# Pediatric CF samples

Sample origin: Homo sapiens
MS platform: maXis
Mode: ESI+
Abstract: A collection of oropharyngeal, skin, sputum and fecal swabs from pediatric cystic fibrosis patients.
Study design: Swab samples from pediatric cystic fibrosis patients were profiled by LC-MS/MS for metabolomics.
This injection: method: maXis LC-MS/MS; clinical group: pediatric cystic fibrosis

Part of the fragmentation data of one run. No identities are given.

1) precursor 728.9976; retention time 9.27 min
117.092 (32.06);
175.132 (31.88);
215.145 (26.39);
313.195 (15.92);
365.134 (100.00);
366.141 (38.11);
447.280 (15.92);
505.333 (45.51);
726.503 (21.02);
728.991 (56.30)

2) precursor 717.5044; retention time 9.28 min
117.093 (30.44);
133.086 (16.55);
184.073 (37.18);
365.141 (25.24);
538.439 (16.77);
556.459 (100.00);
557.456 (31.62);
577.508 (16.77);
715.528 (14.92);
717.502 (15.81)

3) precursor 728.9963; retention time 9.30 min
117.090 (20.77);
175.133 (43.80);
233.172 (30.08);
291.221 (18.46);
302.203 (19.51);
365.138 (40.58);
447.293 (23.43);
505.335 (23.43);
726.519 (22.07);
729.000 (100.00)

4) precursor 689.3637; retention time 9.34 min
184.072 (19.68);
337.100 (36.94);
338.112 (10.64);
423.196 (14.39);
479.259 (30.62);
497.260 (13.66);
633.315 (11.31);
686.448 (10.79);
687.501 (54.54);
689.363 (100.00)

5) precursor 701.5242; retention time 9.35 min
175.134 (21.97);
184.072 (47.68);
233.176 (24.26);
337.109 (31.69);
339.288 (63.57);
364.260 (26.95);
540.466 (100.00);
541.463 (35.45);
561.526 (24.82);
701.518 (46.46)

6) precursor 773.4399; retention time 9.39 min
184.072 (7.89);
337.104 (28.44);
338.102 (3.54);
365.017 (3.53);
457.331 (2.35);
459.322 (100.00);
460.328 (23.43);
461.326 (4.91);
477.327 (3.66);
771.508 (2.11)

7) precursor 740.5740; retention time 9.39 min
184.075 (52.39);
243.215 (18.49);
244.215 (25.66);
260.235 (100.00);
261.237 (19.24);
300.287 (19.14);
311.295 (87.74);
337.099 (22.49);
542.493 (22.86);
543.492 (20.91)

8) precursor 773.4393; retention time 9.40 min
184.072 (9.78);
337.103 (33.52);
338.103 (3.44);
365.337 (1.67);
383.019 (1.69);
459.322 (100.00);
460.324 (36.91);
461.331 (5.17);
477.334 (3.20);
771.532 (2.78)

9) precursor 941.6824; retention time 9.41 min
283.268 (8.16);
437.348 (9.69);
459.321 (38.57);
460.323 (15.97);
505.348 (100.00);
506.354 (26.25);
507.361 (18.23);
939.646 (8.16);
939.682 (8.04);
941.670 (5.82)

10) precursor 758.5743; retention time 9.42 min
184.072 (100.00);
243.204 (24.17);
337.099 (14.28);
365.131 (16.91);
396.349 (19.84);
542.495 (21.97);
560.506 (16.78);
755.561 (19.53);
756.570 (25.63);
758.571 (13.92)

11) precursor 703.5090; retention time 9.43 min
117.093 (39.31);
175.132 (38.82);
184.074 (100.00);
233.174 (26.07);
339.290 (46.90);
365.138 (52.05);
423.130 (27.86);
540.457 (36.43);
563.378 (24.91);
701.516 (77.39)

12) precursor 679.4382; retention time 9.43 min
337.104 (59.08);
338.109 (9.02);
365.134 (100.00);
366.135 (26.54);
423.197 (13.81);
505.340 (6.01);
577.382 (6.25);
677.378 (9.69);
677.432 (6.33);
677.470 (14.56)

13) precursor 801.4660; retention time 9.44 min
117.090 (10.17);
184.071 (14.62);
203.175 (12.50);
262.252 (16.42);
365.133 (56.79);
441.366 (10.57);
459.325 (100.00);
460.324 (43.41);
618.576 (18.42);
799.596 (26.39)

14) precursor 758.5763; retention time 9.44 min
117.091 (7.45);
184.072 (100.00);
185.074 (7.70);
260.230 (12.40);
261.216 (7.53);
365.135 (10.63);
560.501 (10.09);
679.456 (8.36);
755.561 (30.88);
756.552 (12.30)

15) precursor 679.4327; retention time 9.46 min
139.078 (6.34);
184.073 (8.45);
243.100 (7.07);
337.102 (58.20);
338.106 (8.67);
365.134 (100.00);
366.137 (23.07);
677.381 (12.68);
677.421 (16.65);
677.466 (13.64)

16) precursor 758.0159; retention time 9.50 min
117.091 (33.22);
175.132 (30.62);
184.074 (71.63);
186.124 (26.24);
447.287 (27.18);
505.336 (32.45);
560.501 (28.90);
621.417 (26.56);
755.561 (39.28);
758.014 (100.00)

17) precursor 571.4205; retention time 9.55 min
117.072 (6.32);
121.101 (7.26);
123.088 (6.38);
172.089 (8.40);
192.106 (6.38);
217.101 (10.68);
253.061 (8.24);
455.353 (6.59);
569.430 (12.81);
571.419 (100.00)

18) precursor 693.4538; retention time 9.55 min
184.072 (11.28);
189.111 (10.49);
211.096 (15.25);
227.126 (9.47);
239.144 (6.34);
437.209 (17.00);
505.346 (16.43);
506.348 (12.07);
691.449 (31.64);
693.457 (100.00)

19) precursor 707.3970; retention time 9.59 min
184.072 (8.14);
283.171 (3.73);
295.012 (4.90);
365.136 (18.87);
366.138 (8.86);
577.263 (7.75);
651.335 (19.64);
705.383 (4.85);
705.487 (9.36);
707.396 (100.00)

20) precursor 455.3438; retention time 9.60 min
133.096 (13.94);
135.113 (13.65);
153.054 (27.69);
165.086 (13.37);
196.143 (11.77);
199.154 (12.90);
208.142 (18.26);
439.349 (12.34);
453.341 (17.80);
455.343 (100.00)

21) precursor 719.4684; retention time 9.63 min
133.088 (21.84);
184.074 (38.18);
311.074 (26.15);
337.103 (59.18);
338.103 (20.83);
367.138 (30.35);
423.195 (27.73);
525.270 (22.77);
717.487 (34.57);
719.469 (100.00)

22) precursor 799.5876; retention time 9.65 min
184.071 (21.22);
262.252 (30.08);
337.107 (24.66);
365.136 (42.53);
455.350 (30.15);
795.545 (16.58);
795.606 (14.17);
797.516 (16.75);
797.570 (38.67);
799.594 (100.00)

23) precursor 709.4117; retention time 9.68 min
337.105 (8.17);
365.135 (16.11);
366.142 (4.10);
579.279 (4.87);
651.332 (5.47);
652.340 (4.17);
653.353 (8.56);
707.396 (53.52);
707.503 (3.67);
709.411 (100.00)

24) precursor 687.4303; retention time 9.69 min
225.043 (19.19);
255.015 (22.72);
269.029 (20.65);
283.011 (15.39);
295.008 (13.59);
297.024 (100.00);
301.014 (15.32);
315.034 (61.18);
371.083 (14.39);
685.469 (15.12)

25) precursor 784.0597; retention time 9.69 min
100.113 (20.29);
117.093 (20.06);
184.073 (100.00);
233.175 (31.10);
337.103 (50.34);
393.302 (26.32);
407.296 (21.11);
447.295 (16.63);
483.357 (17.08);
780.539 (17.30)

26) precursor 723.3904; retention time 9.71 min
184.071 (3.45);
337.103 (36.28);
413.263 (3.05);
599.422 (2.28);
611.261 (4.87);
667.329 (9.85);
668.335 (5.21);
669.329 (2.22);
721.410 (3.90);
723.389 (100.00)

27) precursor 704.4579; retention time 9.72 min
267.014 (15.03);
295.007 (28.98);
297.022 (90.43);
313.016 (32.03);
315.033 (72.75);
323.077 (15.25);
337.103 (100.00);
365.135 (19.78);
371.092 (23.86);
393.297 (21.96)

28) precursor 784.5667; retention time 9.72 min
175.134 (1.84);
184.072 (4.09);
389.254 (1.82);
393.296 (100.00);
394.298 (24.44);
395.303 (3.34);
413.264 (49.34);
414.269 (13.94);
415.270 (2.20);
782.564 (2.75)

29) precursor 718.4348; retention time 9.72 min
239.091 (31.42);
264.993 (17.70);
293.067 (23.21);
311.078 (19.46);
323.150 (31.98);
367.137 (28.86);
393.294 (18.43);
423.199 (100.00);
424.209 (17.52);
497.273 (21.33)

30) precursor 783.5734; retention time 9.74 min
117.090 (6.29);
175.131 (5.83);
184.073 (5.86);
233.175 (3.48);
393.296 (100.00);
394.300 (24.82);
413.265 (56.79);
414.268 (10.77);
447.290 (4.49);
505.331 (3.85)

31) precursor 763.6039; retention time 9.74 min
184.071 (35.96);
187.143 (8.99);
283.260 (42.92);
393.297 (100.00);
394.296 (21.68);
481.367 (8.86);
760.562 (9.80);
761.486 (12.63);
761.537 (9.49);
761.579 (14.51)

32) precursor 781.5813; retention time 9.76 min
117.090 (40.87);
175.133 (51.12);
184.072 (40.50);
186.123 (26.17);
233.175 (47.58);
291.218 (29.93);
391.280 (33.42);
393.297 (87.65);
413.264 (100.00);
779.459 (61.13)

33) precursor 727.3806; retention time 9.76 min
337.104 (100.00);
338.105 (12.46);
339.107 (3.19);
413.267 (5.23);
611.266 (3.01);
612.253 (4.19);
723.399 (6.26);
724.390 (17.24);
725.409 (8.90);
725.525 (4.41)

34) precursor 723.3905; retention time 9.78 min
131.070 (2.44);
283.262 (2.64);
337.102 (13.32);
537.201 (4.53);
611.262 (3.24);
667.326 (14.67);
668.327 (7.67);
720.577 (2.50);
721.418 (3.83);
723.391 (100.00)

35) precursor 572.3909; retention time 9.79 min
202.115 (13.54);
220.132 (10.42);
248.126 (23.79);
266.137 (15.22);
400.250 (12.84);
460.262 (24.45);
512.366 (16.98);
569.443 (13.05);
570.444 (12.23);
572.395 (100.00)

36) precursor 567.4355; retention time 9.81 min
174.126 (7.77);
175.106 (8.90);
202.121 (71.19);
217.102 (8.30);
220.132 (43.90);
248.126 (100.00);
249.129 (13.94);
266.137 (41.28);
565.393 (9.91);
565.485 (12.87)

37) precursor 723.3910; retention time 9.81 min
283.263 (18.70);
337.102 (66.46);
599.431 (25.24);
600.435 (10.39);
611.270 (18.59);
667.333 (20.67);
719.454 (15.73);
721.407 (10.39);
721.538 (11.70);
723.392 (100.00)

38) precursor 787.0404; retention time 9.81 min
184.073 (31.49);
186.121 (29.03);
215.145 (29.52);
233.171 (31.21);
244.166 (21.38);
447.297 (28.36);
505.331 (26.08);
784.562 (25.99);
785.058 (20.92);
787.038 (100.00)

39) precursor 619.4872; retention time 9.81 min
229.196 (7.33);
255.197 (7.33);
283.263 (10.36);
312.291 (7.10);
319.222 (24.24);
321.246 (14.71);
601.466 (8.10);
616.427 (11.79);
617.473 (100.00);
619.488 (64.99)

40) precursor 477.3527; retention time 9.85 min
111.040 (50.29);
123.114 (86.35);
135.042 (78.15);
169.085 (65.02);
171.061 (55.20);
249.128 (54.65);
257.224 (50.81);
271.226 (50.29);
275.277 (100.00);
433.302 (87.97)

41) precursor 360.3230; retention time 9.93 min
91.057 (2.57);
105.000 (2.38);
105.033 (100.00);
106.037 (11.27);
120.088 (2.60);
150.139 (1.98);
163.075 (23.62);
163.115 (2.28)

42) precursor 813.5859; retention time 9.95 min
175.132 (95.58);
215.144 (37.68);
233.173 (80.22);
244.165 (53.49);
409.074 (41.16);
505.332 (48.53);
679.454 (35.26);
810.702 (35.53);
811.588 (43.29);
813.579 (100.00)

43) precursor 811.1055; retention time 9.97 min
117.090 (43.09);
157.120 (29.74);
159.134 (21.84);
175.132 (62.50);
186.124 (29.08);
233.173 (50.83);
283.262 (61.04);
291.218 (45.43);
563.374 (22.27);
808.683 (100.00)

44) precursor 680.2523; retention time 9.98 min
143.110 (3.30);
337.104 (58.30);
338.111 (6.60);
365.134 (100.00);
366.139 (17.52);
367.140 (5.91);
677.392 (2.74);
677.477 (8.10);
678.400 (2.76);
678.458 (3.57)

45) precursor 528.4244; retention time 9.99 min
95.086 (7.54);
101.060 (10.14);
149.098 (14.27);
163.110 (8.58);
167.105 (31.98);
181.118 (15.65);
191.105 (20.90);
209.116 (100.00);
210.121 (17.41);
493.382 (22.81)

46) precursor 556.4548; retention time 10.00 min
99.077 (60.99);
205.186 (51.51);
209.116 (72.02);
210.128 (100.00);
221.154 (60.50);
231.174 (56.98);
265.021 (67.48);
285.258 (56.49);
293.206 (67.48);
377.305 (54.00)

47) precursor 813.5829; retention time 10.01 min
117.090 (97.17);
157.120 (54.49);
175.132 (72.22);
186.122 (48.14);
233.176 (100.00);
244.164 (61.23);
389.251 (55.91);
447.291 (48.68);
505.332 (52.54);
813.582 (67.87)

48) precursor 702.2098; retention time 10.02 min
223.063 (36.43);
233.173 (56.30);
297.081 (33.03);
339.290 (52.73);
355.069 (54.59);
356.074 (38.11);
371.098 (100.00);
372.100 (32.69);
429.093 (40.99);
445.113 (32.69)

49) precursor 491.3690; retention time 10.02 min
109.070 (6.70);
157.098 (7.51);
235.129 (17.96);
251.059 (7.78);
337.299 (7.60);
351.209 (6.88);
488.342 (7.33);
489.299 (19.84);
489.372 (6.97);
491.368 (100.00)

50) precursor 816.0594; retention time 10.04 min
175.132 (30.15);
186.123 (27.17);
233.172 (31.55);
244.166 (39.71);
389.254 (36.88);
447.293 (29.33);
505.334 (37.21);
813.079 (27.66);
813.585 (79.11);
816.061 (100.00)

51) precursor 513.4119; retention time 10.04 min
99.045 (11.60);
119.099 (5.73);
126.097 (5.14);
133.103 (5.27);
142.937 (7.24);
147.118 (8.30);
157.099 (7.20);
175.113 (5.27);
511.394 (14.03);
513.412 (100.00)

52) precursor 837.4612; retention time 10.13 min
309.278 (32.30);
310.280 (14.31);
311.293 (9.24);
401.312 (4.62);
429.367 (5.56);
834.692 (9.03);
835.492 (24.68);
835.600 (5.15);
835.703 (12.51);
837.461 (100.00)

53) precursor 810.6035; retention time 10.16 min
117.092 (39.77);
175.133 (39.26);
215.149 (24.27);
233.172 (55.86);
283.263 (100.00);
365.133 (31.93);
471.307 (41.43);
808.589 (81.93);
808.688 (87.79);
810.596 (36.40)

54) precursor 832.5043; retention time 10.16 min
309.277 (80.66);
367.027 (28.12);
407.135 (21.78);
435.201 (21.53);
537.268 (100.00);
538.268 (24.88);
639.338 (64.40);
640.342 (20.85);
829.635 (27.39);
830.642 (22.96)

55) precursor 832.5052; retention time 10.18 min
309.276 (100.00);
310.283 (27.69);
351.066 (8.85);
367.030 (9.52);
537.267 (24.19);
639.329 (9.31);
828.633 (11.47);
829.636 (24.66);
830.630 (24.08);
832.516 (8.03)

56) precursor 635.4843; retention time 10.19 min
115.073 (16.25);
115.113 (21.61);
117.096 (15.78);
167.109 (17.72);
173.153 (90.04);
211.092 (24.01);
231.195 (27.88);
241.180 (18.37);
309.241 (16.06);
633.433 (100.00)

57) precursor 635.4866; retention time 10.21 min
115.110 (13.99);
145.123 (8.93);
173.154 (33.11);
174.151 (13.17);
211.104 (8.78);
231.195 (36.60);
233.173 (8.86);
436.290 (10.27);
632.436 (15.48);
633.430 (100.00)

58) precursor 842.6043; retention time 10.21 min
117.091 (51.61);
157.121 (70.07);
175.130 (89.55);
233.172 (61.18);
291.216 (64.45);
331.225 (46.48);
365.135 (52.49);
839.638 (83.40);
840.629 (82.03);
842.611 (100.00)

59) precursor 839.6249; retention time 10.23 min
115.074 (28.98);
117.089 (100.00);
157.123 (40.99);
175.132 (95.70);
186.123 (32.67);
215.141 (39.87);
233.172 (75.00);
273.184 (29.81);
291.217 (42.87);
837.463 (48.34)

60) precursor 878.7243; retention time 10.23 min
271.260 (11.52);
309.277 (100.00);
310.278 (21.90);
376.991 (11.16);
441.299 (10.88);
451.058 (12.67);
461.379 (10.28);
874.589 (12.45);
875.629 (10.42);
878.714 (39.89)
